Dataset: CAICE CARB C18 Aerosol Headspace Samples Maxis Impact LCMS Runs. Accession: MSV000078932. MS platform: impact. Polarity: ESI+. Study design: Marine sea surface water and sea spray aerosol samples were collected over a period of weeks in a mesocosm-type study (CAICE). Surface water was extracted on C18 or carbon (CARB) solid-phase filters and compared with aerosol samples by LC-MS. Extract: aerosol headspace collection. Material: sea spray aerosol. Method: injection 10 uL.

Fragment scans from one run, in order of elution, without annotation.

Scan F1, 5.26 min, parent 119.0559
1) 49.6643 <9>
2) 50.7451 <13>
3) 92.0485 <22>
4) 116.0619 <14>
5) 119.0594 <100>

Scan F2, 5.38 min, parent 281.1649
1) 97.9682 <6>
2) 112.0944 <6>
3) 121.0221 <6>
4) 136.1190 <6>
5) 144.0382 <8>
6) 158.0234 <6>
7) 171.0638 <100>
8) 172.0692 <10>
9) 173.0780 <9>
10) 174.8952 <8>
11) 183.0567 <6>
12) 183.0756 <6>
13) 189.0922 <11>
14) 204.0987 <7>
15) 213.0385 <6>
16) 215.0110 <6>
17) 235.1683 <8>
18) 253.1282 <6>

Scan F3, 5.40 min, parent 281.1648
1) 98.9706 <11>
2) 119.0547 <7>
3) 129.0396 <6>
4) 133.0071 <8>
5) 133.1012 <8>
6) 137.9721 <7>
7) 153.0387 <6>
8) 156.8935 <9>
9) 171.0636 <100>
10) 182.8954 <7>
11) 184.0888 <7>
12) 200.9152 <6>
13) 201.0491 <6>
14) 201.0751 <18>
15) 207.1090 <6>
16) 219.0885 <13>
17) 238.1113 <7>
18) 261.1111 <8>

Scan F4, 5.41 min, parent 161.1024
1) 45.9722 <10>
2) 98.9751 <10>
3) 100.9711 <9>
4) 102.9611 <8>
5) 104.9868 <8>
6) 105.0684 <8>
7) 106.8987 <7>
8) 119.0612 <18>
9) 131.0648 <10>
10) 132.0686 <29>
11) 143.0685 <8>
12) 145.0769 <100>
13) 146.0831 <25>
14) 147.0009 <6>
15) 147.0756 <5>
16) 148.1048 <8>
17) 151.0061 <6>
18) 159.0601 <8>

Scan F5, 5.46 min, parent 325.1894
1) 85.9007 <5>
2) 101.0289 <6>
3) 114.9462 <5>
4) 125.0898 <5>
5) 127.0503 <5>
6) 173.0956 <5>
7) 183.9807 <5>
8) 200.0562 <6>
9) 201.0781 <10>
10) 215.0905 <100>
11) 216.0841 <8>
12) 217.1051 <9>
13) 220.8793 <5>
14) 239.1309 <6>
15) 252.0977 <5>
16) 259.0918 <6>
17) 266.1545 <5>
18) 267.0533 <5>

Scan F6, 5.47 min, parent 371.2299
1) 148.0974 <81>
2) 149.0986 <94>
3) 161.0121 <79>
4) 165.1668 <87>
5) 191.0936 <84>
6) 197.1026 <91>
7) 213.9595 <79>
8) 222.9797 <84>
9) 229.9371 <78>
10) 271.0639 <76>
11) 273.0976 <88>
12) 279.9893 <87>
13) 289.9556 <97>
14) 290.9599 <79>
15) 315.0956 <79>
16) 318.0074 <88>
17) 329.1850 <100>
18) 331.1913 <76>

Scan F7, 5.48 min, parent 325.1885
1) 112.9212 <11>
2) 174.0152 <11>
3) 176.0727 <11>
4) 176.1228 <11>
5) 182.1109 <11>
6) 201.0758 <13>
7) 204.1015 <11>
8) 205.0686 <11>
9) 205.9264 <11>
10) 207.0372 <11>
11) 213.0762 <11>
12) 215.0891 <100>
13) 217.0657 <11>
14) 219.0873 <21>
15) 223.1461 <11>
16) 226.1176 <11>
17) 239.0725 <16>
18) 251.0967 <12>

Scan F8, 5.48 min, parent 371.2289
1) 119.0568 <28>
2) 135.1162 <32>
3) 155.1022 <22>
4) 160.9996 <22>
5) 164.0316 <24>
6) 166.0319 <24>
7) 167.0687 <26>
8) 176.9948 <22>
9) 182.9787 <23>
10) 189.0593 <25>
11) 228.8018 <21>
12) 254.9887 <22>
13) 255.2174 <21>
14) 286.9599 <22>
15) 290.9894 <21>
16) 310.2223 <23>
17) 329.1907 <100>
18) 355.9573 <24>

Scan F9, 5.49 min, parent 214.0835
1) 111.1216 <14>
2) 113.9633 <13>
3) 114.9447 <22>
4) 131.0898 <11>
5) 131.9500 <15>
6) 132.9570 <100>
7) 133.9602 <24>
8) 136.0911 <12>
9) 139.1143 <12>
10) 140.9619 <18>
11) 140.9983 <20>
12) 142.9557 <65>
13) 149.9579 <14>
14) 150.9689 <26>
15) 151.9581 <11>
16) 151.9753 <11>
17) 173.9615 <16>
18) 181.0470 <16>

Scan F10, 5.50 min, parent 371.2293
1) 55.0372 <48>
2) 129.9879 <51>
3) 138.0468 <44>
4) 141.1105 <43>
5) 143.0090 <43>
6) 209.2014 <47>
7) 259.1179 <100>
8) 261.1253 <66>
9) 267.9822 <51>
10) 271.9488 <60>
11) 288.0660 <44>
12) 309.1305 <43>
13) 311.0740 <44>
14) 312.0647 <46>
15) 329.1933 <61>
16) 330.0541 <43>
17) 346.7470 <43>
18) 369.2243 <60>

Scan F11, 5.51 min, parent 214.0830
1) 98.9727 <20>
2) 114.9485 <34>
3) 115.9527 <17>
4) 129.0690 <12>
5) 130.9611 <37>
6) 132.9580 <100>
7) 133.9560 <11>
8) 139.0252 <13>
9) 140.9545 <11>
10) 142.9522 <44>
11) 148.9750 <17>
12) 150.9676 <34>
13) 153.0485 <13>
14) 155.9784 <12>
15) 187.0632 <11>
16) 188.1145 <11>
17) 191.9655 <17>
18) 212.1802 <12>

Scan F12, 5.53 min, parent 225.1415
1) 108.0531 <39>
2) 109.0643 <37>
3) 121.1009 <37>
4) 122.0240 <35>
5) 137.0276 <36>
6) 140.0847 <38>
7) 145.0055 <37>
8) 146.0620 <39>
9) 148.0418 <33>
10) 149.0979 <65>
11) 164.9217 <38>
12) 168.0753 <45>
13) 179.9250 <35>
14) 181.0551 <37>
15) 195.1026 <64>
16) 197.0804 <42>
17) 210.0911 <34>
18) 210.1261 <100>

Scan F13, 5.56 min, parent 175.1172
1) 79.0853 <17>
2) 97.9898 <15>
3) 98.9742 <14>
4) 116.0490 <16>
5) 128.0640 <24>
6) 129.0620 <14>
7) 131.0214 <14>
8) 131.0606 <46>
9) 132.0671 <100>
10) 133.9282 <18>
11) 145.0761 <35>
12) 146.0771 <25>
13) 156.0421 <18>
14) 158.0083 <15>
15) 158.0919 <15>
16) 158.9646 <14>
17) 167.0351 <17>
18) 171.0842 <14>

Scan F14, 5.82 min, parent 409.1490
1) 132.0891 <76>
2) 141.1106 <72>
3) 145.0808 <74>
4) 165.9962 <78>
5) 181.0927 <74>
6) 187.9756 <91>
7) 189.1033 <75>
8) 192.9926 <82>
9) 239.1340 <72>
10) 263.0926 <94>
11) 271.1265 <76>
12) 281.0753 <100>
13) 287.1559 <75>
14) 325.0825 <75>
15) 329.1394 <74>
16) 365.0950 <79>
17) 375.2374 <75>
18) 385.1480 <75>

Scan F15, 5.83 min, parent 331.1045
1) 97.9899 <16>
2) 105.0297 <13>
3) 135.1163 <15>
4) 139.1004 <14>
5) 149.0648 <15>
6) 165.0930 <14>
7) 173.9656 <14>
8) 205.9297 <14>
9) 211.0320 <15>
10) 227.0128 <14>
11) 255.0525 <13>
12) 261.0998 <14>
13) 261.1673 <13>
14) 262.1581 <13>
15) 269.1002 <14>
16) 271.1396 <13>
17) 295.0883 <13>
18) 329.2305 <100>

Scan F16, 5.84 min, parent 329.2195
1) 110.0698 <85>
2) 133.1058 <83>
3) 159.0048 <83>
4) 165.0010 <88>
5) 175.0663 <100>
6) 182.0815 <78>
7) 185.9661 <81>
8) 189.1279 <74>
9) 239.0513 <81>
10) 241.0354 <77>
11) 241.0724 <74>
12) 270.0895 <75>
13) 281.2154 <78>
14) 283.1696 <74>
15) 286.1187 <85>
16) 327.1078 <88>
17) 327.1762 <80>
18) 327.2445 <88>

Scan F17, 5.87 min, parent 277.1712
1) 95.9299 <12>
2) 98.9752 <13>
3) 117.0711 <11>
4) 123.1205 <12>
5) 147.0853 <12>
6) 150.8474 <11>
7) 165.8706 <12>
8) 171.0377 <12>
9) 172.0926 <13>
10) 174.9016 <14>
11) 179.1087 <54>
12) 180.1105 <16>
13) 183.1134 <11>
14) 221.0155 <11>
15) 221.1160 <21>
16) 235.1700 <100>
17) 236.9436 <12>
18) 259.1754 <13>

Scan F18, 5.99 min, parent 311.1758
1) 126.0258 <9>
2) 131.0830 <13>
3) 132.9658 <9>
4) 135.0862 <10>
5) 139.0205 <9>
6) 139.0604 <9>
7) 140.9877 <8>
8) 142.9526 <14>
9) 149.0233 <100>
10) 153.0533 <11>
11) 181.0440 <14>
12) 182.0143 <9>
13) 186.0175 <9>
14) 191.1091 <9>
15) 209.1173 <52>
16) 210.1232 <11>
17) 211.0838 <9>
18) 222.9769 <12>

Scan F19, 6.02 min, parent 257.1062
1) 98.9744 <35>
2) 114.9454 <23>
3) 132.9596 <100>
4) 142.9544 <59>
5) 150.9663 <18>
6) 158.9366 <23>
7) 159.0851 <14>
8) 170.9985 <20>
9) 173.9597 <27>
10) 180.0477 <17>
11) 191.9330 <15>
12) 191.9699 <22>
13) 200.9292 <14>
14) 209.9960 <14>
15) 212.0962 <15>
16) 233.0992 <14>
17) 240.0513 <15>
18) 242.9872 <14>

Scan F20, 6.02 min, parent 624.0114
1) 393.9721 <5>
2) 477.9969 <7>
3) 540.0051 <12>
4) 558.0132 <5>
5) 622.0281 <100>

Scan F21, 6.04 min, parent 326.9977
1) 57.0351 <11>
2) 98.0115 <11>
3) 98.9832 <100>
4) 121.0637 <12>
5) 132.9589 <13>
6) 133.0644 <11>
7) 137.0556 <15>
8) 149.0671 <13>
9) 161.0980 <12>
10) 174.9935 <26>
11) 177.9830 <12>
12) 180.9695 <12>
13) 195.0810 <13>
14) 208.0754 <12>
15) 212.0122 <12>
16) 240.1284 <12>
17) 266.0877 <11>
18) 298.0811 <15>

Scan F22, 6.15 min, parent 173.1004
1) 107.0859 <10>
2) 116.9851 <9>
3) 119.0830 <13>
4) 119.0981 <8>
5) 122.1185 <15>
6) 131.0555 <20>
7) 132.0674 <100>
8) 133.0732 <35>
9) 137.0254 <11>
10) 143.0600 <13>
11) 145.0329 <10>
12) 145.0791 <13>
13) 157.0752 <35>
14) 158.0805 <40>
15) 160.1106 <13>
16) 164.0113 <18>
17) 170.1027 <9>
18) 171.0923 <12>

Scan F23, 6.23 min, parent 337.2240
1) 77.0873 <65>
2) 98.9739 <57>
3) 111.0505 <58>
4) 116.9851 <56>
5) 118.1409 <49>
6) 135.0748 <46>
7) 149.9889 <59>
8) 159.1205 <57>
9) 215.0346 <48>
10) 215.0968 <70>
11) 233.0992 <47>
12) 256.9609 <65>
13) 272.0573 <54>
14) 272.1525 <49>
15) 274.1244 <51>
16) 274.9730 <81>
17) 292.9922 <54>
18) 335.2264 <100>

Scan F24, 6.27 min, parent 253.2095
1) 107.0844 <9>
2) 113.0583 <21>
3) 114.0632 <8>
4) 125.0932 <10>
5) 127.0743 <28>
6) 132.9556 <13>
7) 133.1057 <12>
8) 135.1164 <20>
9) 136.1213 <12>
10) 141.0911 <100>
11) 142.0910 <11>
12) 149.9571 <11>
13) 167.1290 <10>
14) 169.1244 <9>
15) 173.9592 <14>
16) 197.1566 <14>
17) 209.1876 <12>
18) 211.0536 <9>

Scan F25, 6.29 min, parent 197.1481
1) 98.9744 <100>
2) 100.9887 <39>
3) 105.0684 <23>
4) 107.0845 <18>
5) 108.0367 <17>
6) 109.0664 <13>
7) 130.0356 <13>
8) 135.1348 <14>
9) 139.9978 <15>
10) 145.0181 <32>
11) 154.1034 <13>
12) 156.9554 <14>
13) 157.9732 <13>
14) 163.0273 <37>
15) 164.0368 <14>
16) 181.0365 <14>
17) 185.1020 <14>
18) 186.0583 <13>

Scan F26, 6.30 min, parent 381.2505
1) 171.0632 <100>
2) 172.0665 <11>
3) 173.0781 <30>

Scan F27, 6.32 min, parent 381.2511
1) 171.0637 <100>
2) 172.0676 <6>
3) 173.0787 <30>

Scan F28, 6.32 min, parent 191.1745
1) 91.0518 <31>
2) 92.0577 <20>
3) 94.0712 <17>
4) 100.9530 <14>
5) 104.0604 <21>
6) 105.0673 <34>
7) 106.0716 <24>
8) 107.0826 <24>
9) 117.0680 <21>
10) 119.0849 <39>
11) 120.0885 <14>
12) 121.1001 <21>
13) 131.0647 <24>
14) 132.0680 <16>
15) 133.1007 <100>
16) 134.1004 <14>
17) 135.1192 <20>
18) 149.1292 <18>

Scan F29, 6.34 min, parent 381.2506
1) 171.0631 <100>
2) 172.0659 <9>
3) 173.0792 <28>

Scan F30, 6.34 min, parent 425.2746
1) 129.0494 <5>
2) 136.1163 <4>
3) 215.0900 <100>
4) 216.0914 <18>
5) 217.1071 <23>
6) 262.9762 <5>
7) 319.2265 <6>
8) 321.2393 <7>

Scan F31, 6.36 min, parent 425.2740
1) 128.0363 <5>
2) 129.0477 <7>
3) 171.0644 <10>
4) 215.0891 <100>
5) 216.0940 <12>
6) 217.1043 <23>
7) 218.1069 <6>
8) 220.8115 <5>
9) 262.9848 <7>
10) 298.9471 <5>
11) 308.0582 <5>
12) 314.1964 <5>
13) 319.2246 <12>
14) 320.2342 <5>
15) 321.2339 <13>
16) 356.9938 <5>
17) 407.2651 <6>
18) 423.1996 <6>

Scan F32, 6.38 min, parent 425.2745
1) 171.0633 <14>
2) 173.0791 <9>
3) 215.0894 <100>
4) 216.0918 <8>
5) 217.1055 <19>

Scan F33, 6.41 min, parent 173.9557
1) 98.9688 <10>
2) 113.9528 <13>
3) 117.0668 <9>
4) 119.0601 <21>
5) 124.9676 <10>
6) 131.0595 <28>
7) 132.0673 <100>
8) 133.0714 <16>
9) 134.0803 <9>
10) 139.1543 <9>
11) 145.0744 <17>
12) 147.0805 <9>
13) 151.0061 <9>
14) 157.0737 <11>
15) 158.0810 <28>
16) 159.0894 <12>
17) 160.1029 <18>
18) 161.0249 <10>

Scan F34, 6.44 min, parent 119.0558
1) 72.0155 <62>
2) 92.0470 <100>
3) 95.9610 <29>
4) 106.0777 <32>

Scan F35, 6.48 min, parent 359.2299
1) 98.9767 <59>
2) 113.9634 <69>
3) 113.9974 <80>
4) 185.0614 <67>
5) 233.0569 <63>
6) 242.0461 <67>
7) 244.0519 <71>
8) 249.1262 <65>
9) 255.1827 <78>
10) 258.9673 <59>
11) 265.0023 <76>
12) 274.9117 <64>
13) 274.9727 <64>
14) 275.9745 <60>
15) 292.9891 <63>
16) 302.9005 <63>
17) 315.9557 <60>
18) 316.0923 <100>

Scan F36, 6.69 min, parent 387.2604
1) 51.0162 <71>
2) 107.9664 <73>
3) 140.9996 <80>
4) 193.0589 <74>
5) 204.9948 <73>
6) 207.0331 <80>
7) 243.9432 <76>
8) 281.1484 <76>
9) 291.9743 <73>
10) 293.1478 <95>
11) 300.0210 <100>
12) 303.0078 <74>
13) 304.9633 <77>
14) 314.1508 <76>
15) 322.0064 <76>
16) 322.1634 <79>
17) 329.1683 <74>
18) 345.9775 <77>

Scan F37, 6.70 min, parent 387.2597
1) 115.9570 <73>
2) 140.0118 <92>
3) 149.0259 <77>
4) 155.0131 <90>
5) 184.0348 <83>
6) 196.9214 <78>
7) 216.1000 <75>
8) 244.9628 <90>
9) 262.1490 <75>
10) 289.9761 <77>
11) 302.0530 <82>
12) 309.1504 <85>
13) 317.9758 <100>
14) 324.9246 <85>
15) 343.2124 <78>
16) 350.0133 <98>
17) 356.7270 <92>
18) 379.1108 <78>

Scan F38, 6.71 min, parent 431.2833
1) 84.9047 <53>
2) 97.1041 <86>
3) 104.9909 <67>
4) 138.9901 <56>
5) 186.9952 <100>
6) 201.9821 <65>
7) 224.9023 <60>
8) 266.8766 <58>
9) 266.9578 <54>
10) 267.9660 <56>
11) 292.0115 <57>
12) 294.2177 <54>
13) 297.1481 <56>
14) 326.8954 <56>
15) 351.9730 <76>
16) 357.1064 <62>
17) 363.8989 <75>
18) 374.0056 <54>

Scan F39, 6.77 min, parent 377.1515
1) 69.0609 <22>
2) 95.0301 <22>
3) 167.9129 <16>
4) 184.0347 <21>
5) 211.0404 <22>
6) 220.0556 <16>
7) 233.0719 <17>
8) 241.2328 <20>
9) 241.9437 <17>
10) 256.1746 <23>
11) 271.1359 <32>
12) 274.1273 <20>
13) 317.1440 <100>
14) 334.0748 <19>
15) 335.1567 <73>
16) 336.1631 <66>
17) 337.1484 <18>
18) 353.1618 <44>

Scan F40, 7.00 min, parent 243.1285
1) 98.9730 <100>
2) 100.9784 <11>
3) 102.9653 <9>
4) 107.0899 <10>
5) 116.9820 <13>
6) 119.0573 <12>
7) 123.0079 <10>
8) 130.0105 <12>
9) 131.9531 <10>
10) 133.0782 <10>
11) 140.9168 <10>
12) 141.0228 <9>
13) 144.0191 <12>
14) 145.0088 <10>
15) 158.8948 <11>
16) 163.0779 <9>
17) 190.9672 <10>
18) 243.1250 <10>

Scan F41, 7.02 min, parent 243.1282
1) 98.9732 <100>
2) 99.9782 <11>
3) 101.9444 <16>
4) 102.9640 <10>
5) 116.9290 <15>
6) 120.9827 <12>
7) 121.8635 <12>
8) 131.9700 <15>
9) 137.0275 <11>
10) 140.0069 <11>
11) 140.9780 <15>
12) 151.9604 <10>
13) 152.9893 <12>
14) 159.9263 <12>
15) 173.1034 <10>
16) 183.0888 <24>
17) 187.0711 <12>
18) 203.9309 <12>

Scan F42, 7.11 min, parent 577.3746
1) 155.1023 <79>
2) 193.9662 <84>
3) 194.7980 <95>
4) 240.8687 <95>
5) 258.9673 <82>
6) 307.8384 <82>
7) 314.9231 <84>
8) 335.0135 <95>
9) 341.1121 <86>
10) 360.0588 <79>
11) 453.1214 <84>
12) 457.1347 <89>
13) 474.9626 <96>
14) 477.0799 <100>
15) 492.0988 <79>
16) 506.0479 <82>
17) 509.0810 <93>
18) 523.3171 <96>

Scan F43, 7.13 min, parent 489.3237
1) 130.9988 <73>
2) 185.9769 <75>
3) 245.0033 <75>
4) 247.9474 <71>
5) 258.9257 <71>
6) 259.0216 <69>
7) 264.0772 <75>
8) 273.0322 <100>
9) 284.9861 <90>
10) 305.0673 <78>
11) 317.2104 <69>
12) 340.1285 <76>
13) 349.1211 <86>
14) 375.2026 <81>
15) 387.1955 <69>
16) 407.1320 <85>
17) 447.1261 <81>
18) 463.9541 <81>

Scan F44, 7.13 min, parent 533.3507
1) 164.9166 <78>
2) 233.9198 <70>
3) 244.1512 <73>
4) 247.0089 <86>
5) 271.0642 <89>
6) 284.0838 <77>
7) 292.0387 <89>
8) 324.9569 <67>
9) 331.0216 <81>
10) 355.2226 <100>
11) 381.0571 <72>
12) 388.9270 <72>
13) 405.1163 <75>
14) 435.1311 <73>
15) 439.3183 <75>
16) 446.0923 <80>
17) 464.3397 <72>
18) 495.5412 <75>

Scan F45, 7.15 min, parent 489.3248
1) 97.0277 <100>
2) 131.0785 <63>
3) 144.9538 <79>
4) 246.1533 <74>
5) 246.9245 <73>
6) 257.0667 <77>
7) 258.8809 <65>
8) 292.9979 <66>
9) 344.9092 <66>
10) 347.0991 <66>
11) 371.2150 <79>
12) 385.1323 <79>
13) 396.8180 <81>
14) 435.0399 <71>
15) 455.2191 <66>
16) 481.9177 <87>
17) 486.7888 <82>
18) 487.2978 <89>

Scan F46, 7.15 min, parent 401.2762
1) 115.9649 <100>
2) 134.0896 <76>
3) 142.9401 <60>
4) 157.0476 <82>
5) 206.9326 <63>
6) 240.9952 <65>
7) 272.1621 <65>
8) 278.8958 <83>
9) 292.9891 <100>
10) 295.0814 <88>
11) 317.1963 <64>
12) 319.2076 <65>
13) 331.0036 <74>
14) 334.8824 <76>
15) 349.0022 <78>
16) 355.2226 <64>
17) 368.8548 <60>
18) 393.9691 <72>

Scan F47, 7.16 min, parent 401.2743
1) 118.9636 <65>
2) 125.0944 <62>
3) 153.0880 <72>
4) 182.9627 <65>
5) 204.0137 <66>
6) 207.0013 <62>
7) 234.9978 <63>
8) 250.9847 <63>
9) 257.9634 <63>
10) 261.0002 <66>
11) 283.9766 <66>
12) 329.9769 <73>
13) 330.9747 <68>
14) 332.9457 <100>
15) 336.0808 <70>
16) 337.9719 <74>
17) 373.9761 <85>
18) 376.1277 <63>

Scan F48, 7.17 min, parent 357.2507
1) 98.9807 <48>
2) 135.1208 <46>
3) 158.8696 <41>
4) 192.7744 <39>
5) 199.0059 <41>
6) 207.0642 <40>
7) 208.0469 <50>
8) 213.0154 <49>
9) 231.1271 <49>
10) 237.9671 <43>
11) 256.9605 <100>
12) 259.8289 <45>
13) 269.9980 <45>
14) 271.0839 <40>
15) 274.9754 <61>
16) 277.0591 <46>
17) 340.3546 <62>
18) 355.2892 <41>

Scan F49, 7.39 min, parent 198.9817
1) 98.9733 <100>
2) 111.9450 <10>
3) 113.9785 <11>
4) 116.9739 <13>
5) 116.9877 <13>
6) 118.9458 <11>
7) 123.0808 <9>
8) 126.9652 <17>
9) 138.9573 <11>
10) 139.8966 <10>
11) 139.9966 <11>
12) 141.0491 <10>
13) 160.0046 <13>
14) 164.9703 <13>
15) 172.0978 <10>
16) 177.0082 <13>
17) 184.1104 <9>
18) 185.1155 <13>

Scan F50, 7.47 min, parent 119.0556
1) 49.0259 <7>
2) 91.9632 <11>
3) 92.0421 <9>
4) 93.0517 <9>
5) 102.0330 <11>
6) 106.0614 <7>
7) 119.0594 <100>

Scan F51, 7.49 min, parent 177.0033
1) 62.9738 <12>
2) 79.0960 <12>
3) 98.9741 <26>
4) 112.9896 <12>
5) 131.0614 <14>
6) 132.0000 <11>
7) 132.0654 <100>
8) 133.0748 <11>
9) 136.9509 <9>
10) 144.0669 <10>
11) 145.0747 <17>
12) 146.0826 <10>
13) 158.0885 <14>
14) 158.9273 <8>
15) 159.0965 <12>
16) 160.0829 <9>
17) 171.0412 <12>
18) 175.1212 <39>

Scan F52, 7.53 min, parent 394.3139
1) 189.1634 <30>
2) 197.0749 <33>
3) 236.1606 <36>
4) 245.0345 <34>
5) 253.1536 <31>
6) 271.8768 <47>
7) 291.9806 <36>
8) 302.2501 <34>
9) 315.1666 <32>
10) 321.1504 <33>
11) 333.1380 <30>
12) 337.1060 <30>
13) 355.1292 <100>
14) 356.1414 <39>
15) 372.6954 <30>
16) 373.1332 <32>
17) 377.1273 <32>
18) 385.1713 <36>

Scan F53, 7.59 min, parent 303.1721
1) 104.9769 <23>
2) 118.9992 <20>
3) 121.0131 <100>
4) 122.0118 <17>
5) 137.0069 <42>
6) 138.0095 <19>
7) 138.9868 <11>
8) 139.0052 <15>
9) 153.0034 <43>
10) 171.0141 <17>
11) 203.0961 <11>
12) 204.0913 <10>
13) 205.0835 <11>
14) 210.9895 <11>
15) 212.2364 <17>
16) 221.1094 <16>
17) 255.1070 <10>
18) 285.1614 <13>

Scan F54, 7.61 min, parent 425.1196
1) 104.9910 <16>
2) 128.9494 <9>
3) 160.0852 <9>
4) 182.9575 <9>
5) 184.8831 <9>
6) 211.0957 <9>
7) 217.9547 <10>
8) 280.1761 <9>
9) 286.1021 <10>
10) 335.2868 <10>
11) 343.1323 <100>
12) 343.1751 <11>
13) 344.1424 <23>
14) 345.1181 <15>
15) 350.3301 <9>
16) 364.1308 <9>
17) 379.1393 <9>
18) 400.1767 <9>

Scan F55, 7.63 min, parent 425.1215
1) 98.9589 <7>
2) 99.9804 <8>
3) 104.9900 <13>
4) 231.0092 <6>
5) 232.0138 <8>
6) 311.3023 <6>
7) 343.1312 <100>
8) 344.1384 <19>
9) 345.0054 <6>
10) 345.1413 <11>
11) 349.1324 <9>
12) 361.1148 <7>
13) 373.1333 <6>
14) 379.3047 <7>
15) 384.1561 <12>
16) 397.6623 <6>
17) 404.1524 <8>
18) 415.1116 <8>

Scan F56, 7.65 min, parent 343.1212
1) 125.8630 <96>
2) 145.0928 <78>
3) 149.0139 <100>
4) 156.8882 <76>
5) 160.9695 <74>
6) 178.9237 <70>
7) 178.9822 <89>
8) 193.0838 <80>
9) 201.0874 <74>
10) 215.9307 <83>
11) 218.9481 <94>
12) 228.9917 <74>
13) 229.0338 <96>
14) 238.9407 <91>
15) 252.0918 <85>
16) 262.9799 <98>
17) 275.9746 <89>
18) 341.2617 <78>

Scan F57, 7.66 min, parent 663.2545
1) 187.1804 <5>
2) 291.9166 <5>
3) 343.1321 <100>
4) 343.2113 <4>
5) 344.1373 <22>
6) 345.1300 <9>
7) 361.1431 <6>
8) 385.1794 <4>
9) 495.2635 <10>
10) 496.2632 <6>
11) 552.3238 <5>
12) 607.3751 <5>
13) 608.4215 <5>
14) 622.0298 <6>

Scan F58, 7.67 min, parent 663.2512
1) 343.1327 <100>
2) 344.1359 <24>
3) 345.1298 <16>
4) 361.1436 <8>
5) 408.1318 <5>
6) 551.3160 <5>
7) 622.0360 <5>

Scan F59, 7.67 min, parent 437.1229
1) 205.0495 <31>
2) 247.0970 <19>
3) 275.1264 <20>
4) 311.1598 <17>
5) 337.1175 <68>
6) 355.1256 <44>
7) 356.1277 <16>
8) 373.1379 <30>
9) 374.1365 <28>
10) 391.1482 <100>
11) 392.1446 <24>
12) 396.0918 <17>
13) 409.0805 <16>
14) 409.1553 <29>
15) 410.1602 <32>
16) 414.1262 <27>
17) 432.1401 <16>
18) 433.1403 <16>

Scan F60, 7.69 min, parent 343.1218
1) 112.9827 <47>
2) 160.9695 <58>
3) 197.1839 <40>
4) 228.9992 <100>
5) 229.1662 <40>
6) 232.9810 <58>
7) 233.0418 <38>
8) 237.0264 <38>
9) 245.8945 <47>
10) 246.1066 <60>
11) 263.9061 <53>
12) 276.9764 <47>
13) 301.1898 <42>
14) 309.0539 <56>
15) 311.2778 <44>
16) 338.7401 <45>
17) 339.6631 <43>
18) 341.2628 <85>

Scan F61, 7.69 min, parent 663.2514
1) 343.1337 <100>
2) 344.1380 <28>
3) 345.1292 <12>
4) 361.1367 <9>
5) 495.2760 <6>
6) 607.4084 <8>

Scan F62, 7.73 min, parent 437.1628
1) 126.9674 <15>
2) 151.0671 <15>
3) 183.0083 <16>
4) 192.0102 <16>
5) 203.0344 <15>
6) 205.0458 <23>
7) 269.9618 <18>
8) 337.1129 <74>
9) 338.1137 <19>
10) 355.1278 <88>
11) 356.1338 <23>
12) 373.1343 <65>
13) 391.1453 <100>
14) 392.1498 <16>
15) 409.1552 <26>
16) 410.1660 <21>
17) 411.1491 <18>
18) 432.1337 <22>

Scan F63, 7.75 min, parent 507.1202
1) 195.0699 <9>
2) 220.1854 <10>
3) 244.0330 <7>
4) 261.2474 <8>
5) 262.9790 <18>
6) 324.1685 <9>
7) 338.9791 <7>
8) 343.1313 <100>
9) 343.2859 <7>
10) 344.1347 <25>
11) 344.9976 <8>
12) 345.1541 <16>
13) 361.1524 <9>
14) 362.0612 <8>
15) 381.1345 <8>
16) 425.1325 <11>
17) 428.1569 <8>
18) 471.1216 <7>

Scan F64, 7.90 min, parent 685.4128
1) 135.0078 <57>
2) 180.8842 <56>
3) 199.8626 <70>
4) 343.1310 <84>
5) 355.1388 <64>
6) 363.0008 <59>
7) 366.1409 <53>
8) 367.1271 <60>
9) 374.1868 <58>
10) 436.8922 <59>
11) 505.0066 <54>
12) 509.1891 <53>
13) 553.3445 <60>
14) 564.0588 <60>
15) 567.1944 <53>
16) 574.0538 <67>
17) 590.0825 <62>
18) 683.4249 <100>

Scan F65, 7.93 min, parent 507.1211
1) 174.1232 <6>
2) 187.0228 <8>
3) 222.9625 <7>
4) 272.9111 <7>
5) 305.7421 <6>
6) 328.0153 <8>
7) 343.1310 <100>
8) 344.1343 <29>
9) 345.1237 <13>
10) 346.7478 <6>
11) 359.1054 <6>
12) 360.1387 <10>
13) 362.0924 <6>
14) 362.1537 <6>
15) 384.0995 <6>
16) 424.1187 <7>
17) 486.2501 <6>
18) 505.3411 <6>

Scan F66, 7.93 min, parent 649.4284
1) 104.9891 <44>
2) 133.0877 <42>
3) 172.9810 <54>
4) 245.0910 <46>
5) 269.0027 <40>
6) 330.9752 <55>
7) 334.2574 <41>
8) 343.1161 <51>
9) 343.1421 <100>
10) 344.1378 <58>
11) 355.1296 <41>
12) 369.1458 <38>
13) 397.8335 <59>
14) 401.2080 <41>
15) 545.3027 <64>
16) 597.6817 <44>
17) 624.0787 <40>
18) 628.0842 <40>

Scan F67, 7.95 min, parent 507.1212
1) 104.9911 <11>
2) 121.0245 <11>
3) 129.0443 <14>
4) 171.1211 <13>
5) 184.9778 <14>
6) 206.1012 <11>
7) 239.0331 <12>
8) 322.7922 <11>
9) 337.1319 <12>
10) 343.1333 <100>
11) 344.1382 <39>
12) 344.9934 <13>
13) 345.1281 <45>
14) 361.1355 <20>
15) 382.9971 <15>
16) 408.1122 <10>
17) 424.1676 <11>
18) 425.1271 <15>

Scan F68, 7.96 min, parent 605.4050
1) 129.9858 <48>
2) 275.0208 <48>
3) 280.9690 <37>
4) 302.2090 <41>
5) 306.0689 <41>
6) 307.0264 <59>
7) 336.0593 <40>
8) 343.1315 <100>
9) 344.1288 <46>
10) 381.2945 <42>
11) 461.0467 <46>
12) 475.0673 <43>
13) 501.1309 <53>
14) 502.5653 <53>
15) 516.1683 <41>
16) 544.0678 <42>
17) 554.8635 <38>
18) 567.8293 <42>

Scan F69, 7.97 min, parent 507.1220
1) 146.9047 <6>
2) 199.1970 <8>
3) 202.9955 <8>
4) 217.0515 <8>
5) 262.9834 <13>
6) 313.2174 <7>
7) 323.8650 <7>
8) 331.0185 <6>
9) 338.1990 <7>
10) 340.9620 <7>
11) 343.1317 <100>
12) 344.1378 <25>
13) 345.1361 <7>
14) 346.1331 <6>
15) 356.1720 <7>
16) 425.1349 <12>
17) 474.8896 <8>
18) 505.3600 <7>

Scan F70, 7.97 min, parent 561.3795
1) 150.0670 <59>
2) 181.0314 <63>
3) 241.0480 <64>
4) 245.0597 <67>
5) 265.1030 <57>
6) 282.2950 <57>
7) 295.9672 <57>
8) 301.0279 <63>
9) 343.1416 <100>
10) 345.1350 <92>
11) 365.8938 <63>
12) 493.0440 <57>
13) 498.2282 <58>
14) 501.2066 <64>
15) 503.3681 <66>
16) 505.0247 <66>
17) 555.2618 <72>
18) 559.5198 <96>

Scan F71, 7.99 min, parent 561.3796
1) 182.8930 <57>
2) 184.8861 <74>
3) 188.9996 <54>
4) 262.9833 <57>
5) 282.3016 <51>
6) 298.2500 <54>
7) 300.8416 <52>
8) 310.8818 <51>
9) 324.0547 <56>
10) 343.0730 <51>
11) 343.1340 <100>
12) 375.0723 <57>
13) 375.1185 <52>
14) 416.9738 <54>
15) 437.0212 <57>
16) 443.0573 <60>
17) 559.3803 <58>
18) 559.5212 <64>

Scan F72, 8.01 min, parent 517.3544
1) 115.0510 <38>
2) 120.0529 <39>
3) 163.0249 <41>
4) 186.9974 <48>
5) 247.9101 <40>
6) 262.9864 <47>
7) 271.1718 <39>
8) 271.9722 <51>
9) 275.9483 <47>
10) 343.1208 <100>
11) 355.1523 <46>
12) 359.1203 <39>
13) 364.9928 <39>
14) 392.1618 <46>
15) 419.2223 <39>
16) 480.7491 <40>
17) 491.0545 <40>
18) 500.0496 <58>

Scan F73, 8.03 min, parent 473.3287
1) 164.9271 <57>
2) 203.0323 <51>
3) 240.1720 <54>
4) 283.8697 <65>
5) 343.1245 <100>
6) 352.0034 <55>
7) 355.1107 <49>
8) 369.1317 <56>
9) 370.1495 <53>
10) 387.1556 <81>
11) 391.1476 <67>
12) 405.1565 <79>
13) 407.1567 <56>
14) 412.2040 <49>
15) 415.1647 <49>
16) 430.8572 <51>
17) 453.1389 <49>
18) 471.1657 <54>

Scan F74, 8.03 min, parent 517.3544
1) 105.0033 <49>
2) 128.9540 <50>
3) 180.8227 <75>
4) 184.9183 <51>
5) 186.9954 <57>
6) 231.9595 <55>
7) 268.9994 <100>
8) 295.0647 <50>
9) 323.0316 <50>
10) 343.1413 <76>
11) 346.9106 <56>
12) 355.1560 <52>
13) 358.1441 <59>
14) 358.9093 <52>
15) 369.1480 <51>
16) 380.0956 <51>
17) 472.2152 <56>
18) 509.8856 <50>
